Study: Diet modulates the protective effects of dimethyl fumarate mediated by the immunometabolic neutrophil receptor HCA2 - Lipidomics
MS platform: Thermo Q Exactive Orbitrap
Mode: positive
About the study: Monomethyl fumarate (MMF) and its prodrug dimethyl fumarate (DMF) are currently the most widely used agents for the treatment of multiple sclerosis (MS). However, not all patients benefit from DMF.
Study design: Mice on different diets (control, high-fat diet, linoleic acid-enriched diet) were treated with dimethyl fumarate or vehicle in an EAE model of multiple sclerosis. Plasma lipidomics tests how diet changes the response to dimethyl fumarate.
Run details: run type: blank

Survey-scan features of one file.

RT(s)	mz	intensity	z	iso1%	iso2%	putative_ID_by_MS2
755	344.975	3.7e5	1	32	-
755	385.042	3.0e5	1	28	-
800	698.253	2.5e6	1	64	48
802	610.538	4.9e7	1	39	9
802	1198.087	1.1e7	1	78	32
802	605.583	6.3e6	1	39	8
802	570.545	5.3e6	1	39	8
802	626.511	1.7e6	1	39	11
802	1197.081	1.4e6	-	-	-
802	346.332	9.3e5	1	23	3
802	678.525	8.9e5	1	39	10
802	299.257	6.5e5	1	15	-	C18H35O3+
802	569.539	4.0e5	-	-	-
802	588.555	2.7e5	1	43	-
804	609.532	3.1e6	-	-	-
804	604.576	4.4e5	-	-	-
815	553.461	5.5e5	1	38	8
815	548.506	3.4e5	1	39	7
817	569.435	3.7e5	1	38	10
823	565.569	1.2e6	1	41	8
823	587.551	1.1e6	1	41	8
857	355.068	2.6e5	-	-	-
859	832.238	7.2e7	1	80	70
859	815.212	4.4e5	-	-	-
859	817.211	4.4e5	1	78	42
859	816.212	3.8e5	-	-	-
859	834.303	3.6e5	-	-	-
859	799.181	3.5e5	-	-	-
859	800.180	3.2e5	1	76	51
859	577.124	3.0e5	1	38	-
863	875.261	5.8e5	1	70	-
863	874.261	5.7e5	-	-	-
863	873.263	3.1e5	-	-	-
867	548.501	3.5e8	1	39	8
867	475.412	6.6e7	1	35	6
867	419.350	3.0e7	1	29	4
867	569.430	1.2e7	1	37	8
867	1083.924	9.0e6	1	81	31
867	531.475	8.8e6	1	45	7
867	492.439	8.2e5	1	38	-
867	553.411	6.5e5	-	-	-
867	401.339	2.8e5	-	-	-
869	553.456	8.9e7	1	38	8
869	1078.969	9.6e6	1	81	32
869	548.546	2.1e6	-	-	-
869	548.466	1.8e6	-	-	-
869	535.469	1.7e6	1	45	-
869	479.407	1.1e6	1	34	-
869	548.445	8.6e5	-	-	-
869	570.544	5.1e5	-	-	-
869	475.448	4.5e5	-	-	-
869	548.571	3.6e5	-	-	-
869	359.329	2.9e5	-	-	-
870	663.450	8.6e5	1	50	-
870	591.492	7.9e5	1	52	-
870	1099.898	7.5e5	1	79	45
873	576.533	4.2e5	-	-	-
873	685.547	3.2e5	-	-	-
892	563.445	3.9e5	1	42	9
892	517.463	3.0e5	1	37	7
899	772.273	2.7e7	1	74	59
899	755.247	9.7e5	1	76	62
899	341.108	3.2e5	1	20	13
925	529.462	3.0e6	1	39	8
925	671.522	2.5e6	1	44	11
925	666.567	1.5e6	1	43	11
925	569.454	9.9e5	1	38	8
925	545.456	5.2e5	-	-	-
925	473.399	4.6e5	1	35	6
925	546.462	3.2e5	1	30	6
925	687.496	2.6e5	1	52	21
932	906.259	1.5e7	1	87	81
939	647.458	2.7e7	1	46	11
939	1355.830	6.2e5	1	92	74
939	750.406	5.7e5	1	46	57
940	1079.897	5.3e5	1	74	33
942	685.436	4.5e5	1	40	13
945	593.599	6.8e5	1	43	9
945	615.581	4.3e5	1	47	11
948	752.622	3.4e5	-	-	-
966	517.461	3.2e5	1	41	-
967	846.291	5.0e7	1	84	71
967	829.265	1.6e6	1	79	73
977	619.529	8.0e5	1	43	9
987	980.283	2.3e6	1	96	91
987	576.537	9.2e5	1	41	9
987	581.492	6.5e5	1	41	9
987	597.466	3.9e5	1	39	10
1020	920.311	1.8e7	1	89	79
1020	903.284	2.9e5	1	78	82
1031	1054.304	6.2e5	1	105	99
1040	733.618	2.9e5	1	52	15
1057	647.560	7.3e5	1	44	10
1059	689.570	3.1e5	1	47	12
1060	994.332	5.0e6	1	97	92
1064	628.375	1.6e6	1	43	10	C38H49N3O5 [M+H]+
1066	1128.320	4.6e5	1	110	107
1085	721.581	6.7e5	1	46	12
1087	699.599	5.2e5	1	48	13
1092	1068.353	2.1e6	1	107	106
